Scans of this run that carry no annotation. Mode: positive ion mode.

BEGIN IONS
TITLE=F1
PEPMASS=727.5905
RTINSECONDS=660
226.9503 36
243.1220 21
252.8745 32
320.8611 33
362.9239 32
430.9113 32
456.8370 26
685.4335 100
686.4289 32
725.1339 20
END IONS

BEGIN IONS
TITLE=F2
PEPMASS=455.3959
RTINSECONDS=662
141.1300 18
200.2080 20
228.2336 22
256.2696 19
287.0688 18
315.1561 18
355.3145 18
452.4829 100
453.2054 17
453.4896 73
END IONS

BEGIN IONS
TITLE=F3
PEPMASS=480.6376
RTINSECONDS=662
217.0960 10
254.2857 11
255.2893 12
256.3021 17
310.3564 11
441.2976 100
442.2998 18
442.3671 11
477.2286 12
478.3135 22
END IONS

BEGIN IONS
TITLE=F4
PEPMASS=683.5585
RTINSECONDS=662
158.9633 100
174.9414 44
184.8962 43
226.9480 88
227.9558 41
392.2762 46
477.1678 55
485.3259 43
527.2587 48
609.2728 47
END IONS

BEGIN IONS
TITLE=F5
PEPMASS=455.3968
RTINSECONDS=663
157.0087 17
275.1048 18
320.8646 20
351.6924 20
414.8858 18
419.2582 18
452.3242 18
452.4791 86
453.2883 17
453.4851 100
END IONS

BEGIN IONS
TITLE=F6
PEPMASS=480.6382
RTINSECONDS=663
87.1043 9
242.2846 11
256.2961 9
286.3035 9
295.3564 12
352.3882 9
441.2968 100
442.2990 19
464.5124 14
478.3263 12
END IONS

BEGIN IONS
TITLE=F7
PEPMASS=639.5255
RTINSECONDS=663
130.1616 100
148.9374 58
158.9635 87
211.0982 59
226.9440 60
283.2646 89
469.9335 62
507.3148 59
520.5945 57
569.3087 66
END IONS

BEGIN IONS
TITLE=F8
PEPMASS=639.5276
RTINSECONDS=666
158.9680 62
171.0671 46
216.9189 60
226.9495 100
283.2667 68
498.9224 44
549.5170 42
552.5997 41
569.3184 62
570.3076 46
END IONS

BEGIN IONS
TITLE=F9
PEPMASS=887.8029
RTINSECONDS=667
226.9516 21
265.9594 11
336.9237 8
430.9130 8
438.4998 15
439.4977 18
455.3123 100
456.3149 26
457.3230 10
469.3232 11
END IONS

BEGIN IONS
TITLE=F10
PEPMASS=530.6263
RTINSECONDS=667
133.0865 24
158.9629 21
221.1300 22
226.9527 100
455.3148 29
461.7108 20
497.8346 26
500.3061 22
528.4243 21
528.5531 56
END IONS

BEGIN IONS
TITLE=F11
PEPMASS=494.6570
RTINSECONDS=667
158.9623 19
170.8019 16
226.9487 82
329.1787 16
362.9194 18
452.4829 30
455.3145 100
456.3160 53
463.8038 18
492.5436 22
END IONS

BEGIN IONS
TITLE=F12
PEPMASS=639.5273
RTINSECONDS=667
136.1152 80
150.1268 49
171.0571 54
199.1022 59
226.9494 85
229.0314 61
242.9685 59
268.9555 56
283.2599 71
569.3167 100
END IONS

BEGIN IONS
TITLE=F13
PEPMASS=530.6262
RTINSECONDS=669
158.9664 30
226.9511 100
227.0003 22
325.0648 23
363.1644 28
455.3126 21
463.2913 25
527.4307 29
528.4217 26
528.5527 43
END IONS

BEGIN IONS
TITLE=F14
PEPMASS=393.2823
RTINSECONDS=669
124.0387 32
158.9628 100
226.9497 78
331.2033 35
353.0285 35
375.2069 36
386.8978 45
391.1790 36
391.1911 58
391.2897 42
END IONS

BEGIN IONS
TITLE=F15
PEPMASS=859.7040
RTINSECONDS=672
158.9625 44
171.0013 30
216.1714 31
226.9525 98
438.5023 100
439.4994 58
441.2972 64
498.9068 39
557.5714 31
566.8865 30
END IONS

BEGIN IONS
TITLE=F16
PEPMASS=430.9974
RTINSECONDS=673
149.0244 12
158.9643 24
159.9718 8
226.9514 100
283.7783 8
293.1691 7
362.9221 9
415.2392 12
428.2741 8
429.3167 22
END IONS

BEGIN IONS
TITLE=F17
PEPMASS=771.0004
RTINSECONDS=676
158.9635 40
226.9526 100
258.1594 9
309.2923 9
362.9299 41
430.9144 29
498.8984 32
566.8904 19
625.1296 16
634.8776 15
END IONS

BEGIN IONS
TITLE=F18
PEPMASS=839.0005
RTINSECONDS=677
226.9509 100
362.9262 37
430.9151 12
469.9251 15
498.9004 20
566.8894 29
634.8778 24
673.8965 11
702.8619 45
771.4758 14
END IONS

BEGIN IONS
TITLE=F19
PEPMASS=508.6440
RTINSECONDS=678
256.2648 100
256.2969 24
257.2684 23
284.2917 35
371.1786 23
437.2368 26
441.3018 42
442.3038 30
469.3302 32
506.5583 20
END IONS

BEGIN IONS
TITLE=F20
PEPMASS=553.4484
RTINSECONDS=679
441.2162 9
482.2661 8
497.2786 100
498.2810 30
499.2782 7
508.5452 76
509.5499 21
510.5467 7
550.6244 15
551.3545 38
END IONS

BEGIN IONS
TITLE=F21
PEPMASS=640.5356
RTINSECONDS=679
158.9656 50
283.2644 88
311.3003 54
569.3116 76
570.3077 67
636.8444 46
637.3458 55
637.3881 100
638.3936 47
638.4356 50
END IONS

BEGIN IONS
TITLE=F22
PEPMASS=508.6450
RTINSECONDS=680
184.1069 35
256.2662 100
270.3128 34
284.2964 64
285.2999 33
304.9990 25
437.2334 32
438.2386 26
441.2967 31
469.3307 65
END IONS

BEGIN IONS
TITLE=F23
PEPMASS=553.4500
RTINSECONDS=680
256.2634 13
282.3153 13
441.2236 12
497.2788 69
498.2839 30
508.5450 100
509.5461 46
550.6281 26
551.3533 96
551.8287 23
END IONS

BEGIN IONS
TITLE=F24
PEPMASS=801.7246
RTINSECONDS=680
134.9999 28
158.9621 39
226.9516 100
228.9576 21
294.9442 39
430.9130 51
498.8960 46
665.8430 22
799.4738 39
799.4949 22
END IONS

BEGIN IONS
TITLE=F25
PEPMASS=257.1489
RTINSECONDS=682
127.1105 66
189.0864 100
207.0943 38
213.0101 35
255.0927 46
255.1839 56
END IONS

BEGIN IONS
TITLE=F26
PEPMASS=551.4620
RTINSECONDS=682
284.2867 10
455.3384 8
481.2560 9
497.2691 19
508.5430 100
509.5450 56
510.5440 10
548.5832 11
549.2957 14
549.7849 8
END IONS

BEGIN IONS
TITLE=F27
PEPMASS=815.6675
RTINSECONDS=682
151.1467 36
158.9642 57
226.9502 100
251.1295 37
320.8690 53
368.3567 35
438.4926 54
447.9109 41
474.9419 39
498.8978 38
END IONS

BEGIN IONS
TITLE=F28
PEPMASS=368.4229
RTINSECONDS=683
101.0574 12
131.0555 10
252.8760 18
282.3167 87
283.3192 36
301.1722 12
308.3278 19
326.3406 100
327.3479 22
368.4258 59
END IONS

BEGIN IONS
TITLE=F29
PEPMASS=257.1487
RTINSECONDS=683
120.9858 70
129.9848 70
132.9873 75
185.1186 66
186.8879 95
189.0840 63
215.8938 88
240.1072 100
255.1951 75
END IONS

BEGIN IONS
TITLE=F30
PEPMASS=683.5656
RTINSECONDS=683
106.9496 47
158.9685 58
226.9473 100
258.1596 56
308.2647 47
509.5683 45
518.8811 48
613.3473 69
616.5038 57
622.3275 51
END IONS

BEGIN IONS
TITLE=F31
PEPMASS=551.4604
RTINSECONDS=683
419.1089 10
481.2639 13
481.3284 11
483.2726 10
508.5467 100
508.6031 14
509.5449 40
510.5525 22
520.6049 9
549.5698 14
END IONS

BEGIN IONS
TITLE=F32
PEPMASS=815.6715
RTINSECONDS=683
44.9804 58
158.9685 100
158.9935 54
226.9525 73
234.9981 66
311.1816 53
343.9790 69
368.3593 73
802.8347 56
813.4489 70
END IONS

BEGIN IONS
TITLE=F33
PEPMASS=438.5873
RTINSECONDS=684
158.9610 58
185.8938 60
199.0987 64
215.2632 69
262.8549 60
300.9687 100
301.1862 59
345.1721 73
390.8517 57
436.7870 88
END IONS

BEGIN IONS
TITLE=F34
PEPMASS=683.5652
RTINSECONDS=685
158.9585 100
362.9359 45
518.9810 42
529.8757 42
557.3702 52
659.3509 43
663.7727 59
680.4660 53
681.4427 75
681.5556 42
END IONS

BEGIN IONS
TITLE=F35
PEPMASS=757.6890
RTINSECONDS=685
129.9871 24
207.0289 14
226.9499 57
265.9557 15
270.9816 15
362.9297 18
488.7734 16
498.9048 15
537.9121 16
755.4562 100
END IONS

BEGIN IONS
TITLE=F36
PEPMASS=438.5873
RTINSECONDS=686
129.9846 60
214.2516 100
265.2567 55
300.0229 59
340.7643 55
363.2119 56
395.7875 68
406.2223 77
418.2328 57
436.2647 55
END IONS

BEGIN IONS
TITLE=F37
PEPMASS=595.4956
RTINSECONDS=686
121.0644 27
158.9622 100
189.0837 33
226.9489 48
282.3121 37
362.9231 48
509.2710 39
525.2877 70
526.2847 36
593.2487 31
END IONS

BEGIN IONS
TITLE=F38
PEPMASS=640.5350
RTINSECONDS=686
129.9891 38
137.1028 42
226.9518 87
267.0063 45
283.2639 100
289.0922 41
570.3140 55
571.3387 43
573.3777 38
636.8898 46
END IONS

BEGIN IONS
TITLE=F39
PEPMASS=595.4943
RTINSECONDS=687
184.8951 39
226.9500 64
252.8739 42
362.9215 41
376.8136 40
456.8468 35
497.2989 37
525.2871 100
550.5862 34
593.8694 36
END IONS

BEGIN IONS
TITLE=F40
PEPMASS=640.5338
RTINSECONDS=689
150.1239 46
158.9610 74
201.0096 50
226.0084 51
226.9521 100
264.0984 48
270.9914 47
311.3046 71
570.3143 49
637.3879 51
END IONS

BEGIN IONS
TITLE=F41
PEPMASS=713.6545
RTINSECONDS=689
226.9529 46
336.9485 22
371.1664 31
430.9093 31
534.8385 21
575.1300 24
647.4647 20
680.9376 20
711.4234 100
711.6440 25
END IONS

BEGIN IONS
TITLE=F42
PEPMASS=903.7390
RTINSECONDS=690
158.9621 15
226.9520 100
294.9379 13
320.8715 10
362.9253 39
469.3277 12
498.8994 16
634.8763 11
702.8629 14
770.8539 10
END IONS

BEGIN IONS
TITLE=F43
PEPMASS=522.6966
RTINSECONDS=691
140.1532 27
270.3128 80
320.8621 39
330.8459 30
388.8503 32
485.2890 29
486.3174 29
519.3134 51
520.3389 36
520.5804 100
END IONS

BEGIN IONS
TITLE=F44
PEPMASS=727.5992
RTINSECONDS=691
158.9642 17
226.9510 59
287.1372 20
320.8652 30
455.0380 20
592.8215 18
685.4356 100
686.4437 20
687.4440 22
725.4663 25
END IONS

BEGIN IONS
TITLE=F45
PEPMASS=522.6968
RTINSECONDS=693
125.1064 44
184.8873 37
333.0987 51
388.8535 89
444.3754 49
455.3089 48
485.7800 70
489.7899 38
503.3128 50
520.5795 100
END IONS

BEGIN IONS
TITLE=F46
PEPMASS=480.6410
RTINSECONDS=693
189.1442 35
226.9515 27
241.2895 25
281.0235 28
413.2312 26
435.3616 24
441.2996 100
442.2984 45
477.3028 41
478.2443 28
END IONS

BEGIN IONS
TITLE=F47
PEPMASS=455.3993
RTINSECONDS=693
190.0950 23
215.1285 22
282.3192 22
303.8022 23
371.1773 21
385.1411 24
389.1972 21
452.5201 49
452.8081 21
453.5212 100
END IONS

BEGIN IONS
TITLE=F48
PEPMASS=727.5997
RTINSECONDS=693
215.0876 37
226.9480 67
252.8735 53
338.8648 42
362.9255 41
430.9040 71
436.1175 38
521.3632 38
685.4326 96
686.4437 100
END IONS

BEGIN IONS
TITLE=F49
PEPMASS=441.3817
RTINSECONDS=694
147.1182 9
173.0787 6
217.1115 9
287.1502 6
399.2653 7
438.2415 13
438.5021 100
439.2760 10
439.3454 9
439.5069 74
END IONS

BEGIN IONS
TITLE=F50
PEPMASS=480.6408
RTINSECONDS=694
155.0638 17
181.1575 21
226.9513 21
265.9507 17
277.9596 20
296.0796 18
330.1742 17
413.2671 17
441.2992 100
447.3074 17
END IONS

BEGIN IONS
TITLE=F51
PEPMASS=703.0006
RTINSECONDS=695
158.9646 64
226.9517 52
294.9389 20
362.9217 34
430.9132 100
431.9243 18
498.8994 23
566.8914 15
634.4420 16
701.3900 18
END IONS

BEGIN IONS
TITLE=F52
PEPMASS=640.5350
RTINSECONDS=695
165.0146 51
213.1280 43
226.9555 61
233.0953 46
263.0868 44
265.9624 69
553.2960 68
571.8555 48
637.4005 100
638.4074 71
END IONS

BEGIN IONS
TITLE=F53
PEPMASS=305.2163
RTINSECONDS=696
50.9926 30
129.9824 29
232.0817 34
235.1320 40
269.7052 30
271.2531 34
303.0706 29
303.1048 100
303.1432 67
303.1953 30
END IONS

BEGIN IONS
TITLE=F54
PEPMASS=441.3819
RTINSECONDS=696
183.8320 8
216.1012 9
226.9543 10
268.3117 10
371.1673 10
423.3308 8
438.5023 85
439.2397 18
439.3427 10
439.5074 100
END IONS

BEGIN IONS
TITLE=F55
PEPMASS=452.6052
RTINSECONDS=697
141.8901 41
226.2460 55
226.9577 46
228.2606 100
235.2729 53
250.9600 53
255.3001 69
383.1993 42
385.1415 47
450.1873 42
END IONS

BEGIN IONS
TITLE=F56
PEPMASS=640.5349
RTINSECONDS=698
127.0368 55
136.1101 56
227.9510 60
265.1796 54
278.1825 62
283.2572 88
312.3018 57
401.9399 54
637.4623 100
638.4179 58
END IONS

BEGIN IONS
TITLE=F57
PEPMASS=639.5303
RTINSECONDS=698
129.9872 100
163.1477 57
197.9784 55
226.9507 85
362.9320 58
401.9321 69
432.9120 87
556.3611 51
569.2995 60
636.3544 51
END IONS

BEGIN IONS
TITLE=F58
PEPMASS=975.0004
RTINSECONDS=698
226.9520 100
265.9665 17
294.9392 13
362.9308 33
430.9147 19
469.9247 14
537.9171 11
702.8682 12
770.8629 32
906.8408 11
END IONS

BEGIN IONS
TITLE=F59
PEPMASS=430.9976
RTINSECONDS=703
158.9644 17
226.9515 100
227.2780 7
227.9538 12
261.1506 6
265.9517 7
362.9244 13
429.1666 9
429.2495 6
429.3185 16
END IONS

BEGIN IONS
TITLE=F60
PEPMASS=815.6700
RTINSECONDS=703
134.1000 44
200.9515 44
226.9512 100
265.9587 56
294.9405 50
362.9296 52
430.9234 59
469.3586 50
610.9082 43
770.8734 68
END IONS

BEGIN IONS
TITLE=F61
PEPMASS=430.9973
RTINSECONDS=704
152.9553 4
158.9624 19
159.9767 5
226.9529 100
228.9584 4
294.9341 8
311.3045 4
415.2528 7
429.2618 7
429.3161 13
END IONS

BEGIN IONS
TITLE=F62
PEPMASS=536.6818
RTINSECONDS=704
97.0632 36
129.9917 38
158.9614 36
200.9560 54
226.9510 94
265.9619 100
401.9413 62
492.5473 61
494.5286 64
534.5640 67
END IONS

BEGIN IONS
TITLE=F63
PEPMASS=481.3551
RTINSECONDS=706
127.1513 22
158.9636 20
226.9507 49
245.0971 23
272.1163 21
421.2970 22
441.2988 100
442.3398 20
444.4724 20
464.5186 23
END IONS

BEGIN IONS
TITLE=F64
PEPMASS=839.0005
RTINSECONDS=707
158.9623 17
226.9524 100
265.9600 11
362.9254 25
430.9153 19
498.9015 12
566.8944 49
635.8906 9
702.8550 26
770.8513 13
END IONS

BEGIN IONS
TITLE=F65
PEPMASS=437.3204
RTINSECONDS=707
114.0561 70
149.0530 73
207.0976 70
217.1059 73
320.8662 94
347.1711 90
423.2495 71
434.7516 76
435.2303 76
435.2902 100
END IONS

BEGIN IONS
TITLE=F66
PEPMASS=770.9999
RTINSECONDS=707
158.9644 11
226.9508 100
265.9613 13
294.9416 11
362.9290 28
430.9138 27
498.8972 19
566.8915 12
634.8786 23
702.8646 16
END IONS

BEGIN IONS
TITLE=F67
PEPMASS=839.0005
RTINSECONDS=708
158.9629 20
226.9515 100
265.9595 14
362.9258 22
430.9139 34
498.8956 17
566.8906 48
702.8657 24
703.8607 12
770.8484 11
END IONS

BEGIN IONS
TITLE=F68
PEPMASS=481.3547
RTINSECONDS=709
166.0960 28
193.0167 34
199.0985 24
387.2446 26
425.3806 25
438.4742 25
441.2972 100
442.2958 77
465.5304 25
479.2477 44
END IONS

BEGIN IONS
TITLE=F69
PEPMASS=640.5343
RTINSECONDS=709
72.8826 52
158.9635 50
175.9571 48
226.9514 68
373.2424 54
517.5400 46
569.3185 100
574.5140 74
591.2986 57
638.2094 82
END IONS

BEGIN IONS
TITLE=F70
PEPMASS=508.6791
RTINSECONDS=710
254.2891 45
256.2619 79
256.3027 88
284.2923 100
284.3318 45
341.4002 48
380.4225 47
441.2980 91
442.2997 60
506.5615 88
END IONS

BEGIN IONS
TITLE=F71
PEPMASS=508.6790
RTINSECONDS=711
226.9541 37
256.2650 73
256.2961 47
265.9588 46
282.3143 44
284.3339 50
327.1907 50
437.2379 47
441.2996 100
505.3237 48
END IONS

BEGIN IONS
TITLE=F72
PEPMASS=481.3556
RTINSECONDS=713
141.1653 22
227.9474 26
256.2572 23
287.1400 25
304.9785 27
309.0506 25
329.2202 24
441.2982 100
442.3032 65
476.4893 23
END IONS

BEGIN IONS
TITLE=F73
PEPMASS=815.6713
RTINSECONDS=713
158.9633 39
171.0532 26
226.9489 100
243.9451 28
270.9777 50
359.2108 27
524.8345 25
735.3307 25
754.4786 26
813.1040 33
END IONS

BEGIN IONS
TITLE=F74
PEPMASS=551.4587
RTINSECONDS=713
226.9471 40
268.3181 23
268.7941 24
283.3192 36
481.2603 100
482.2613 39
494.5652 24
548.4654 26
548.6005 25
549.3017 41
END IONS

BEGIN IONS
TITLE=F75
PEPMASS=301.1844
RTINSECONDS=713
90.8951 78
90.9748 74
122.1021 72
155.9595 64
185.8906 69
186.8984 100
283.1752 91
298.1612 98
299.1479 64
299.3512 64
END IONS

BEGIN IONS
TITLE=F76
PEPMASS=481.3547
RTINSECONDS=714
188.1078 24
226.9549 15
228.2655 16
242.2787 15
243.2894 15
257.2958 15
441.2971 100
442.2937 22
478.2982 20
479.2579 24
END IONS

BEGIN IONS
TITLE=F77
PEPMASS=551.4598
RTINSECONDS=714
158.9754 40
171.0633 38
225.0453 35
254.3079 45
259.1218 36
462.4130 36
467.1530 36
481.2625 100
482.2686 55
508.5425 42
END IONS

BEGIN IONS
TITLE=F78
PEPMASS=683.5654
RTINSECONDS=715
158.9608 36
226.9496 100
242.9360 26
285.2750 27
303.0944 28
362.9286 48
430.9080 46
613.3373 60
681.4059 28
681.5610 30
END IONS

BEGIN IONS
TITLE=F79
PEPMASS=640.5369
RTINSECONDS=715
122.0953 47
158.9630 34
172.9738 31
226.9521 76
278.2877 39
304.9679 32
311.2918 35
569.3101 100
606.9207 32
637.3079 36
END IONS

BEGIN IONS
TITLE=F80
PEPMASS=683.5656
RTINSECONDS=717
131.0370 67
226.9558 83
359.2112 70
362.9232 78
430.9106 93
515.0076 63
516.9240 62
613.3400 100
663.4448 67
681.4204 90
END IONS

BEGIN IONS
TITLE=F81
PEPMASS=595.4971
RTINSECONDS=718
158.9640 29
226.9506 100
294.9382 25
362.9328 75
430.8973 25
492.5488 24
525.2857 75
558.5541 33
570.7318 24
593.6453 34
END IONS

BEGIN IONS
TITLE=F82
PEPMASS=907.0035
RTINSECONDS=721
158.9646 16
226.9516 100
362.9254 29
498.9003 28
566.8882 30
634.8767 37
702.8629 25
770.8471 46
903.5635 17
904.5605 16
END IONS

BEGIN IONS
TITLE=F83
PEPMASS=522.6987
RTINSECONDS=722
270.2796 44
270.3163 100
376.0523 35
385.2526 40
455.3094 63
464.5195 75
488.3268 42
519.3119 37
520.5773 93
521.1913 44
END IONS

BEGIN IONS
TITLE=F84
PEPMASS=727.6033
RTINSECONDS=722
206.1527 36
226.9524 100
243.1806 33
262.1991 34
404.9351 39
657.3666 35
685.4305 84
686.4436 59
690.9501 30
725.4490 31
END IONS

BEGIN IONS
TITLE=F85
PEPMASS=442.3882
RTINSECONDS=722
122.0732 81
135.0067 59
265.9725 73
275.1130 100
309.0218 60
371.2289 62
396.4163 59
399.2469 76
439.5140 88
440.7317 88
END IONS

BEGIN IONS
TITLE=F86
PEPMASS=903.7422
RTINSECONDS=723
158.9628 13
226.9508 100
362.9248 30
430.9131 39
498.9052 16
566.8849 12
576.7554 13
634.8740 13
702.8583 32
770.8607 21
END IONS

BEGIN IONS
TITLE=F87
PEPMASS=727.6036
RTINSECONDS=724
119.0849 43
158.9679 37
226.9489 52
681.4708 49
682.4784 41
685.4333 100
686.4342 57
698.6543 39
725.3976 42
725.4354 54
END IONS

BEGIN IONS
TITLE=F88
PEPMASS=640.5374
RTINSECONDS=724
135.0066 58
265.9619 100
266.9630 62
283.2681 84
295.1547 57
375.1960 53
574.4999 65
620.6893 61
637.3892 55
638.3063 58
END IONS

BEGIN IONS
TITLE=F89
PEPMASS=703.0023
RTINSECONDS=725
158.9648 34
226.9508 100
294.9388 29
362.9264 42
430.9141 86
498.8980 38
566.8948 13
683.4717 10
698.9745 10
701.3976 25
END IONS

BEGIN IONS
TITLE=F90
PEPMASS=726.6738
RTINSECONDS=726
119.0847 67
226.9478 72
320.8713 31
522.9059 33
659.4182 29
681.4722 49
682.4639 37
685.4297 100
686.4431 40
723.4786 46
END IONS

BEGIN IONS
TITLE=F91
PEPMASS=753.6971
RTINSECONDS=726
158.9622 41
226.9510 100
313.2796 52
362.9277 51
430.9178 50
497.3073 55
498.3158 58
681.4862 45
710.3759 53
751.5007 55
END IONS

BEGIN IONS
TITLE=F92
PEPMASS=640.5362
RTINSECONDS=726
158.9665 52
226.9430 66
265.9606 83
439.1744 48
501.3342 55
569.3170 58
570.3239 100
597.5046 56
638.4069 74
638.6758 79
END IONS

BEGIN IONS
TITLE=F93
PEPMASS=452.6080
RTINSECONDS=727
200.2084 77
210.0422 77
226.2618 100
229.9853 93
234.2110 93
265.9624 82
330.1264 78
386.9850 75
413.2257 90
414.2740 75
END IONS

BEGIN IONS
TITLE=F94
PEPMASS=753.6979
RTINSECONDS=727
158.9662 52
226.9484 34
342.1976 36
395.3237 36
458.3274 36
497.3089 100
498.3131 43
683.4225 46
709.3770 50
711.3985 46
END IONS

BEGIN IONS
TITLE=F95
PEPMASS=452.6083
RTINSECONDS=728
132.9846 51
185.0124 45
214.2503 100
242.2850 54
284.3345 45
315.1100 51
354.3321 64
392.2558 49
413.2687 48
450.2978 58
END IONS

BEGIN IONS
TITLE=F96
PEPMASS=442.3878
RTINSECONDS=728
129.9889 80
139.1112 75
261.1309 87
275.1111 75
303.1427 87
376.2650 82
399.2590 85
435.2315 77
439.2325 100
439.3424 83
END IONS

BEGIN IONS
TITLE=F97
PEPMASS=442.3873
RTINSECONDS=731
158.9621 28
226.9495 85
315.1577 27
372.9727 37
396.4174 49
399.2535 38
439.3367 50
439.4655 58
439.5013 100
440.2350 31
END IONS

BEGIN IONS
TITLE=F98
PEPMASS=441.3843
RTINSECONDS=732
158.9672 55
315.1016 51
315.1501 50
397.4256 51
438.2316 90
438.4638 100
438.5044 93
439.2286 63
439.4572 48
439.5082 63
END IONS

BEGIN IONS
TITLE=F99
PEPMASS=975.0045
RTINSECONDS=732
158.9629 28
226.9511 100
294.9341 15
325.0688 13
362.9254 18
430.9148 17
498.8976 15
702.8652 49
753.5462 17
838.8358 29
END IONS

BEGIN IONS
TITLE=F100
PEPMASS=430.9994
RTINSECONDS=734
158.9621 17
226.9514 100
227.9525 8
309.1891 4
311.2966 5
313.3173 4
345.1512 5
415.2472 6
429.2376 4
429.3184 13
END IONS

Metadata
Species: Cyanobacteria
MS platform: maXis
Study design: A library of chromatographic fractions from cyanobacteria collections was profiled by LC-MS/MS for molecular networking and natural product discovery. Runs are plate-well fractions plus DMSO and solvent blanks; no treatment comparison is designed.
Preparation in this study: Cyanobacterial extracts fractionated in 96-well plates, analyzed by LC-ESI-qToF MS/MS on a maXis instrument.
Method: LC-ESI-qToF MS/MS, maXis
Study: Cyanobacteria
